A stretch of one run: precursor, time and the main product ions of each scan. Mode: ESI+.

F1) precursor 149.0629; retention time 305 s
(105.0389, 100)
(95.0516, 55)
(77.0402, 38)
(149.0630, 20)
(106.0405, 13)

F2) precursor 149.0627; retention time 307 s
(105.0374, 100)
(95.0513, 44)
(149.0624, 20)
(77.0411, 20)
(106.0416, 7)
(96.0541, 4)

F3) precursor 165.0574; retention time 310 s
(105.0373, 100)
(121.0313, 66)
(95.0514, 39)
(84.9625, 21)
(77.0400, 20)
(106.0418, 14)
(165.0565, 8)
(96.0510, 7)
(122.0342, 6)
(100.9928, 5)

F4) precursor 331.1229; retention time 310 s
(149.0621, 100)
(105.0353, 30)
(121.0300, 26)
(165.0567, 24)
(150.0656, 10)
(113.0622, 5)
(166.0591, 3)

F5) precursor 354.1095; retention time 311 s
(105.0371, 100)
(215.0272, 91)
(197.0173, 52)
(351.2264, 51)
(149.0614, 49)
(352.2231, 49)
(313.1012, 38)
(285.0681, 36)
(179.0074, 22)
(163.1130, 22)

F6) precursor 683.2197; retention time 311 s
(365.1421, 100)
(337.1125, 100)
(366.1447, 95)
(338.1115, 54)
(387.2123, 30)
(367.1503, 20)
(353.1042, 18)
(367.1238, 17)
(369.1984, 12)
(354.1139, 10)

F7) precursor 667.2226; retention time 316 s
(337.1084, 100)
(609.2594, 94)
(353.1040, 80)
(549.2381, 40)
(227.1472, 39)
(489.2157, 22)
(338.1127, 19)
(610.2651, 19)
(169.1039, 17)
(429.1939, 16)

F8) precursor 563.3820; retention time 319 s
(563.3815, 100)
(561.3472, 4)
(337.1080, 2)
(261.1120, 2)
(323.0857, 2)
(251.1279, 1)
(163.0781, 1)
(341.0995, 1)
(227.1282, 1)
(371.2108, 1)

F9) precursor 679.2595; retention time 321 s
(365.1396, 100)
(337.1077, 50)
(366.1441, 19)
(338.1129, 12)
(367.1496, 4)

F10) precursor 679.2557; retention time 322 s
(365.1398, 100)
(337.1077, 53)
(366.1421, 26)
(338.1126, 10)
(367.1478, 4)

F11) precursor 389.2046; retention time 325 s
(154.0041, 100)
(140.0064, 92)
(163.0093, 65)
(219.0565, 64)
(237.0663, 63)
(321.1238, 63)
(265.0618, 52)
(306.9985, 46)
(182.0359, 44)
(210.0674, 38)

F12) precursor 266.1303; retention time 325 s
(219.0562, 100)
(237.0666, 83)
(201.0454, 41)
(114.0086, 27)
(167.0608, 25)
(162.9930, 23)
(190.9883, 23)
(149.0502, 23)
(144.9821, 21)
(208.9993, 20)

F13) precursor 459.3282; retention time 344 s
(459.3278, 100)
(457.3120, 19)
(149.0591, 11)
(233.0750, 8)
(163.0748, 7)
(285.0695, 5)
(197.0139, 5)
(215.0221, 4)
(159.1139, 4)
(263.0773, 4)

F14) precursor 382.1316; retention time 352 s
(382.1325, 100)
(213.0332, 69)
(215.0166, 34)
(105.0336, 32)
(195.0042, 22)
(176.9954, 20)
(139.1099, 19)
(259.0939, 18)
(197.0147, 17)
(121.0979, 13)

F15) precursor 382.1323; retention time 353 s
(382.1318, 100)
(215.0214, 33)
(213.0342, 31)
(195.0025, 23)
(369.1880, 22)
(293.2078, 19)
(105.0328, 16)
(159.1168, 15)
(355.1731, 15)
(121.0245, 15)

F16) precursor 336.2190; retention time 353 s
(105.0321, 100)
(215.0208, 66)
(89.0211, 51)
(197.0067, 45)
(336.2188, 35)
(151.0663, 33)
(149.0568, 30)
(285.0598, 24)
(145.0858, 23)
(178.9983, 22)

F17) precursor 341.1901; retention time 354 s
(105.0323, 100)
(163.0735, 71)
(341.1897, 70)
(285.1308, 11)
(106.0369, 8)
(149.0595, 5)
(164.0770, 4)
(95.0845, 4)

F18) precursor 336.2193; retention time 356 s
(294.2419, 100)
(336.2167, 67)
(215.0212, 48)
(149.0576, 38)
(154.1215, 35)
(105.0320, 35)
(150.0619, 24)
(203.1076, 24)
(121.1001, 22)
(89.0210, 20)

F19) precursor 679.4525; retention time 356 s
(679.4538, 100)
(365.1323, 53)
(337.1017, 20)
(366.1352, 13)
(363.1173, 5)
(335.2174, 5)
(338.1016, 4)
(367.1505, 3)
(677.4346, 3)
(367.2041, 2)

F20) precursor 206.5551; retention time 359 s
(105.0345, 100)
(197.0106, 67)
(178.9996, 40)
(77.0390, 26)
(95.0483, 22)
(150.9820, 21)
(160.9894, 16)
(168.9931, 12)
(106.0429, 7)
(198.0134, 7)

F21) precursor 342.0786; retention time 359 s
(105.0327, 100)
(149.0580, 60)
(283.0237, 21)
(238.9974, 21)
(150.9827, 17)
(212.9822, 17)
(168.9933, 12)
(195.0081, 11)
(163.0735, 10)
(150.0611, 7)

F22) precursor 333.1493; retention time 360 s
(149.0582, 100)
(105.0327, 30)
(150.0616, 11)
(215.0202, 4)

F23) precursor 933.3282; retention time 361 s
(619.2167, 100)
(620.2202, 35)
(637.2269, 12)
(621.2184, 11)
(469.0411, 8)
(638.2299, 4)

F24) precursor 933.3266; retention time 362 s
(619.2158, 100)
(620.2191, 35)
(637.2254, 12)
(621.2166, 10)
(469.0403, 8)
(638.2288, 4)

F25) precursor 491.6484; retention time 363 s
(334.0919, 100)
(149.0579, 64)
(105.0323, 42)
(475.0997, 30)
(371.0754, 12)
(335.0953, 12)
(215.0198, 12)
(389.0853, 10)
(285.0605, 10)
(476.1038, 8)

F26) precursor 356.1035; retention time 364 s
(149.0575, 100)
(105.0321, 40)
(215.0186, 12)
(197.0094, 7)
(311.0756, 6)
(150.0601, 5)
(285.0588, 4)
(178.9995, 4)

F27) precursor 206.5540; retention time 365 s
(105.0322, 100)
(197.0097, 66)
(178.9986, 39)
(150.9813, 21)
(95.0481, 20)
(77.0378, 20)
(160.9897, 16)
(106.0359, 8)
(168.9896, 8)
(198.0132, 4)

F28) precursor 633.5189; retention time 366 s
(149.0574, 100)
(281.2427, 54)
(299.2529, 38)
(263.2319, 29)
(245.2224, 23)
(337.0987, 17)
(282.2461, 13)
(155.1406, 10)
(150.0612, 10)
(253.2472, 9)

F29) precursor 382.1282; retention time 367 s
(382.1279, 100)
(149.0564, 71)
(105.0299, 21)
(215.0192, 19)
(285.0591, 15)
(267.0449, 13)
(107.0845, 13)

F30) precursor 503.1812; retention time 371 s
(149.0569, 100)
(105.0317, 11)
(150.0602, 11)
(193.0827, 5)

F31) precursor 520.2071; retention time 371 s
(149.0568, 100)
(184.0697, 12)
(150.0601, 11)
(105.0316, 10)
(193.0823, 8)
(337.1203, 3)

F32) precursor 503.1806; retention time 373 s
(149.0568, 100)
(105.0314, 14)
(150.0602, 11)
(282.0781, 9)
(373.2184, 4)
(121.0264, 3)
(99.0415, 3)

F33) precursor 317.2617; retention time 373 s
(149.0566, 100)
(105.0317, 40)
(150.0607, 11)
(95.0838, 7)
(81.0687, 4)
(109.0995, 4)
(106.0349, 3)

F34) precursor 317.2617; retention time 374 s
(149.0566, 100)
(105.0313, 39)
(150.0599, 13)
(95.0837, 4)

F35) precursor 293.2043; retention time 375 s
(293.2044, 100)
(151.1097, 20)
(215.0180, 15)
(95.0470, 11)
(197.0074, 10)
(105.0326, 7)
(179.1391, 6)
(149.0582, 5)
(121.0644, 5)
(178.9974, 5)

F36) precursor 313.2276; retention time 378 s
(149.0564, 100)
(105.0314, 34)
(313.2275, 21)
(150.0603, 6)
(293.2032, 4)

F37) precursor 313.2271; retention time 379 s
(149.0561, 100)
(105.0311, 35)
(313.2271, 26)
(293.2034, 5)
(150.0596, 5)

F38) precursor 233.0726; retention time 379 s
(101.0214, 100)
(73.0262, 15)
(215.0178, 12)
(165.0034, 9)
(174.9864, 8)
(110.9724, 8)
(128.9831, 7)
(146.9927, 7)
(105.0293, 7)
(192.9991, 6)

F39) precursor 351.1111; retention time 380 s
(351.1110, 100)
(89.0579, 12)
(215.0155, 11)
(149.0559, 9)
(105.0315, 9)
(195.1176, 8)
(85.1006, 8)
(152.1105, 5)
(119.0478, 5)
(178.9958, 5)

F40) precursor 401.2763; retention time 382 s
(401.2766, 100)
(156.0767, 7)
(399.1738, 6)
(345.1333, 4)
(155.0702, 3)
(212.1366, 3)
(204.0385, 3)
(149.0555, 2)
(154.0614, 2)
(157.0829, 2)

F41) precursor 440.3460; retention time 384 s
(89.0578, 100)
(133.0823, 100)
(177.1080, 66)
(283.1656, 55)
(423.3177, 41)
(85.0982, 40)
(149.0533, 33)
(285.0612, 28)
(105.0311, 24)
(233.0710, 23)

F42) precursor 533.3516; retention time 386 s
(149.0555, 100)
(533.3506, 84)
(193.0817, 12)
(105.0308, 10)
(150.0588, 10)
(531.3468, 5)
(351.1332, 3)

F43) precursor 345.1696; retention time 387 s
(345.1698, 100)
(105.0308, 77)
(163.0700, 65)
(289.1084, 49)
(233.0474, 15)
(164.0731, 11)
(215.0364, 10)
(106.0329, 6)
(290.1095, 6)
(95.0454, 3)

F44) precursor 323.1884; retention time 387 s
(136.9958, 100)
(155.0057, 13)
(109.0018, 10)
(211.0672, 3)
(137.9993, 3)

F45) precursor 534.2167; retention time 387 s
(149.0553, 100)
(105.0307, 11)
(150.0587, 10)
(193.0806, 9)
(113.0563, 3)

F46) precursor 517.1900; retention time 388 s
(149.0553, 100)
(105.0305, 11)
(150.0586, 10)
(193.0802, 5)
(113.0568, 4)
(233.0723, 3)

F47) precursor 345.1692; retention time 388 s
(345.1702, 100)
(105.0306, 96)
(163.0700, 88)
(289.1072, 42)
(164.0743, 13)
(233.0477, 12)
(106.0338, 11)
(215.0385, 9)
(215.0146, 6)
(290.1123, 6)

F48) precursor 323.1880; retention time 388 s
(136.9955, 100)
(155.0055, 15)
(109.0014, 10)
(211.0651, 4)

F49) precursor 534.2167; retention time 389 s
(149.0553, 100)
(150.0570, 13)
(105.0307, 13)
(531.3442, 13)
(193.0800, 8)
(532.3514, 7)
(351.1326, 5)

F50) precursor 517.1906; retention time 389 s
(149.0552, 100)
(233.0701, 12)
(515.3522, 12)
(150.0605, 10)
(105.0290, 9)
(515.2842, 6)
(163.0719, 4)
(193.0780, 4)
(234.0719, 4)

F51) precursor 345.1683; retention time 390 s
(105.0303, 100)
(163.0697, 98)
(106.0330, 14)
(289.1075, 11)
(345.1680, 9)
(291.0878, 8)
(164.0727, 5)
(95.0476, 4)
(215.0151, 3)
(197.0063, 3)

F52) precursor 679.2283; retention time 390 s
(365.1236, 100)
(337.0940, 50)
(366.1276, 23)
(338.0985, 10)
(367.1306, 4)

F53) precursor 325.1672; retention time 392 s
(156.9846, 100)
(138.9749, 65)
(98.9811, 47)
(110.9803, 19)
(213.0454, 9)
(136.9954, 8)
(215.0159, 5)
(116.9909, 4)
(197.0070, 3)
(105.0296, 3)

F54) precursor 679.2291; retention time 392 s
(365.1234, 100)
(337.0936, 56)
(366.1263, 22)
(338.0979, 9)
(367.1284, 3)

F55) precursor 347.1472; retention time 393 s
(105.0303, 100)
(215.0159, 39)
(163.0699, 37)
(164.0739, 29)
(106.0329, 27)
(235.0278, 21)
(197.0062, 19)
(165.0768, 18)
(149.0553, 13)
(291.0869, 12)

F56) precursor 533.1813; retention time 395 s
(503.1190, 100)
(105.0299, 89)
(362.1142, 82)
(163.0697, 73)
(504.1219, 31)
(521.1288, 12)
(215.0154, 11)
(363.1178, 10)
(399.0968, 10)
(164.0729, 9)

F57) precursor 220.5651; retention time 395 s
(215.0149, 100)
(105.0301, 82)
(197.0053, 51)
(150.9783, 47)
(178.9960, 26)
(168.9882, 21)
(77.0374, 17)
(95.0446, 15)
(160.9856, 13)
(216.0201, 8)

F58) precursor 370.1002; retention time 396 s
(105.0298, 100)
(163.0701, 45)
(253.0072, 17)
(209.0170, 10)
(106.0334, 9)
(150.9776, 7)
(212.9766, 6)
(168.9881, 5)
(95.0453, 5)
(357.0291, 4)

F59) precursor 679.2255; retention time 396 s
(337.0923, 100)
(365.1224, 58)
(338.0953, 19)
(366.1255, 12)
(335.1779, 5)
(353.1865, 5)

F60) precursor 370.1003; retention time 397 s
(105.0300, 100)
(163.0696, 40)
(253.0055, 15)
(209.0185, 12)
(150.9784, 8)
(106.0334, 7)
(95.0459, 5)
(357.0262, 5)
(212.9763, 5)
(164.0724, 5)

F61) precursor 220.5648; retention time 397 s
(215.0150, 100)
(105.0312, 83)
(197.0051, 66)
(150.9783, 44)
(178.9944, 26)
(168.9880, 24)
(95.0451, 17)
(77.0362, 15)
(160.9853, 15)
(151.9807, 7)

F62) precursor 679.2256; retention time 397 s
(337.0927, 100)
(365.1227, 60)
(338.0958, 20)
(366.1264, 14)
(676.3769, 3)

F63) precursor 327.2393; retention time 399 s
(327.2387, 100)
(105.0309, 11)
(215.0162, 11)
(149.0565, 6)
(163.0720, 4)
(197.0019, 3)
(105.0668, 3)
(123.0756, 3)
(231.0809, 3)

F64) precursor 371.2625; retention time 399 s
(371.2624, 100)
(105.0291, 14)
(163.0704, 12)
(149.0552, 4)
(215.0166, 3)
(197.0052, 2)
(235.0874, 1)

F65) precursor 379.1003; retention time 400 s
(163.0694, 100)
(105.0297, 77)
(164.0744, 10)
(379.0999, 3)

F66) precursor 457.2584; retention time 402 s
(457.2582, 100)
(454.1726, 6)
(455.1766, 2)
(313.1511, 2)
(105.0293, 1)
(149.0549, 1)
(283.0154, 1)

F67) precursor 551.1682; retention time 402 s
(149.0538, 100)
(105.0294, 11)
(150.0570, 10)
(193.0783, 6)

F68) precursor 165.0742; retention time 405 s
(105.0309, 100)
(95.0455, 34)
(77.0362, 23)
(106.0337, 15)
(96.0488, 3)

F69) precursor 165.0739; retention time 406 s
(105.0308, 100)
(95.0454, 36)
(77.0361, 24)
(106.0336, 13)
(96.0487, 4)

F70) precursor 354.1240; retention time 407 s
(105.0294, 100)
(163.0692, 37)
(106.0316, 14)
(199.0352, 10)
(95.0465, 5)
(303.0586, 5)
(343.0882, 4)
(177.1191, 4)

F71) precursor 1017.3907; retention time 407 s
(675.2569, 100)
(676.2607, 39)
(677.2600, 12)
(693.2664, 8)
(553.2234, 3)

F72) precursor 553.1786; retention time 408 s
(553.1796, 100)
(333.0800, 32)
(163.0674, 20)
(105.0287, 15)
(431.1470, 12)
(149.0530, 9)
(106.0436, 5)
(432.1484, 4)
(334.0808, 4)
(414.0581, 3)

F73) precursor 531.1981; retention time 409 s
(163.0683, 100)
(503.1146, 92)
(362.1115, 91)
(105.0290, 80)
(399.0932, 59)
(521.1243, 40)
(301.0957, 35)
(504.1180, 25)
(215.0132, 14)
(381.0845, 13)

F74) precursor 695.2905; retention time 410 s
(353.1610, 100)
(163.0678, 95)
(677.2808, 61)
(335.1508, 31)
(311.0429, 31)
(678.2810, 30)
(415.0647, 28)
(105.0289, 23)
(354.1633, 19)
(695.2913, 17)

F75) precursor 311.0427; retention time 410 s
(149.0531, 100)
(105.0288, 55)
(215.0124, 10)
(150.9774, 10)
(178.9957, 8)
(253.0029, 6)
(197.0020, 5)
(163.0701, 4)
(212.9769, 4)
(81.0654, 3)

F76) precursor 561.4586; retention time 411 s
(561.4581, 100)
(133.0793, 13)
(89.0554, 13)
(121.0590, 11)
(543.4507, 10)
(247.1918, 9)
(307.2495, 8)
(405.3507, 8)
(321.2626, 7)
(544.4539, 6)

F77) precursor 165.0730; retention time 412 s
(105.0298, 100)
(95.0444, 33)
(77.0355, 16)
(106.0384, 8)
(78.0374, 4)
(96.0464, 4)

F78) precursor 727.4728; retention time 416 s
(133.0890, 100)
(724.4430, 61)
(89.0623, 59)
(247.2114, 54)
(724.9462, 50)
(177.1164, 48)
(291.2389, 42)
(121.0676, 30)
(725.4490, 24)
(124.0839, 21)

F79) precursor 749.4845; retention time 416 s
(133.0892, 100)
(746.4581, 65)
(746.9600, 55)
(247.2113, 53)
(89.0623, 47)
(177.1165, 44)
(291.2385, 44)
(747.4654, 32)
(121.0677, 23)
(451.2406, 18)

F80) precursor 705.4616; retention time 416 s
(133.0892, 100)
(702.4294, 69)
(247.2117, 61)
(89.0623, 53)
(702.9320, 52)
(177.1163, 44)
(291.2387, 43)
(121.0677, 31)
(703.4362, 26)
(124.0839, 22)

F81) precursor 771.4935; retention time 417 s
(133.0891, 100)
(768.4703, 72)
(768.9737, 70)
(247.2117, 58)
(89.0624, 54)
(177.1165, 49)
(291.2392, 47)
(769.4805, 39)
(166.0946, 29)
(144.0806, 28)

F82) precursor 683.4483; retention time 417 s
(133.0892, 100)
(680.4162, 84)
(247.2113, 61)
(680.9177, 56)
(89.0622, 49)
(177.1165, 42)
(291.2386, 41)
(121.0677, 36)
(681.4196, 29)
(102.0704, 22)

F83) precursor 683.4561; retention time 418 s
(133.0911, 100)
(680.4258, 91)
(680.9279, 65)
(247.2151, 61)
(89.0635, 58)
(177.1192, 43)
(121.0692, 38)
(291.2427, 38)
(681.4305, 33)
(124.0856, 22)

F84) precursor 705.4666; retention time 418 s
(702.4394, 100)
(133.0911, 90)
(702.9407, 77)
(247.2152, 58)
(89.0633, 50)
(177.1184, 46)
(291.2424, 40)
(703.4431, 40)
(121.0695, 32)
(144.0828, 22)

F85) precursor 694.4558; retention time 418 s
(133.0909, 100)
(247.2154, 72)
(89.0634, 59)
(291.2425, 52)
(177.1190, 50)
(407.2184, 32)
(144.0827, 31)
(451.2459, 31)
(121.0695, 28)
(166.0971, 22)

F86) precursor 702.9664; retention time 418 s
(133.0909, 100)
(247.2145, 59)
(89.0634, 52)
(177.1189, 47)
(291.2427, 42)
(121.0691, 29)
(144.0823, 22)
(451.2462, 19)
(166.0967, 18)
(165.0971, 18)

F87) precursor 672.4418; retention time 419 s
(133.0911, 100)
(247.2147, 70)
(89.0637, 66)
(291.2421, 57)
(177.1188, 49)
(451.2463, 35)
(144.0828, 31)
(407.2176, 31)
(121.0690, 30)
(147.0860, 23)

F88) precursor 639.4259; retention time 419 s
(636.3990, 100)
(133.0916, 69)
(636.9021, 68)
(247.2161, 47)
(89.0637, 41)
(637.4039, 32)
(121.0696, 31)
(177.1196, 31)
(291.2440, 27)
(165.0978, 16)

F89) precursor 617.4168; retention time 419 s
(614.3857, 100)
(133.0914, 64)
(614.8876, 63)
(89.0637, 40)
(247.2155, 39)
(615.3887, 33)
(121.0701, 32)
(177.1194, 30)
(291.2437, 24)
(165.0977, 17)

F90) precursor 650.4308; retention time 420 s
(133.0913, 100)
(247.2156, 75)
(89.0634, 66)
(177.1195, 56)
(291.2430, 55)
(337.1174, 43)
(451.2473, 37)
(407.2193, 34)
(121.0694, 32)
(495.2745, 27)

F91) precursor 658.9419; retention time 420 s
(133.0917, 100)
(89.0637, 63)
(247.2157, 62)
(177.1196, 51)
(291.2437, 47)
(121.0699, 41)
(144.0826, 29)
(147.0864, 25)
(451.2477, 24)
(407.2193, 24)

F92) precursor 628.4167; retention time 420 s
(133.0914, 100)
(247.2157, 71)
(89.0638, 69)
(177.1198, 43)
(291.2435, 43)
(451.2473, 42)
(121.0699, 37)
(407.2197, 34)
(495.2742, 27)
(147.0864, 22)

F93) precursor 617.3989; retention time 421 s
(617.3931, 100)
(614.3834, 20)
(614.8869, 13)
(133.0910, 11)
(247.2148, 7)
(89.0637, 6)
(615.3851, 6)
(177.1190, 5)
(121.0695, 5)
(291.2426, 4)

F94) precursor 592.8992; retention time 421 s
(133.0912, 100)
(247.2153, 78)
(89.0638, 71)
(121.0696, 61)
(177.1193, 52)
(291.2431, 44)
(165.0972, 29)
(147.0866, 28)
(144.0826, 27)
(451.2454, 27)

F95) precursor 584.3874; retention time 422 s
(133.0912, 100)
(247.2153, 72)
(89.0635, 69)
(121.0692, 49)
(451.2462, 45)
(177.1187, 42)
(291.2418, 42)
(407.2204, 37)
(559.3350, 30)
(495.2759, 29)

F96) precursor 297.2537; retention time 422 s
(169.1289, 100)
(95.0892, 39)
(155.1491, 29)
(81.0734, 26)
(109.1056, 20)
(93.0739, 16)
(170.1330, 13)
(135.1224, 12)
(107.0902, 11)
(121.1068, 10)

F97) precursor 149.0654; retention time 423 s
(105.0386, 100)
(95.0525, 38)
(77.0424, 19)
(149.0641, 15)
(106.0419, 8)
(78.0433, 3)

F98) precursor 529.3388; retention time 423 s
(529.3377, 100)
(526.3281, 23)
(526.8303, 15)
(121.0696, 10)
(527.3301, 8)
(133.0913, 7)
(247.2152, 7)
(89.0637, 6)
(177.1192, 4)
(451.2459, 3)

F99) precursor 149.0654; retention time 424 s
(105.0387, 100)
(95.0528, 32)
(77.0429, 22)
(149.0645, 16)
(106.0422, 8)
(78.0482, 4)

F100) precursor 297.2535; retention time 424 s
(183.1451, 100)
(169.1652, 37)
(95.0890, 26)
(251.2467, 15)
(109.1057, 15)
(81.0733, 14)
(184.1481, 14)
(93.0739, 10)
(135.1215, 6)
(121.1054, 6)

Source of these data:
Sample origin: Homo sapiens
Acquired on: maXis
Preparation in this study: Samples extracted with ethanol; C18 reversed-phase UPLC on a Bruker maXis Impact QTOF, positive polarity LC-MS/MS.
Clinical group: healthy late preterm infant
Method: C18 RP-UPLC maXis Impact positive mode
Material: oral cavity swab
Repository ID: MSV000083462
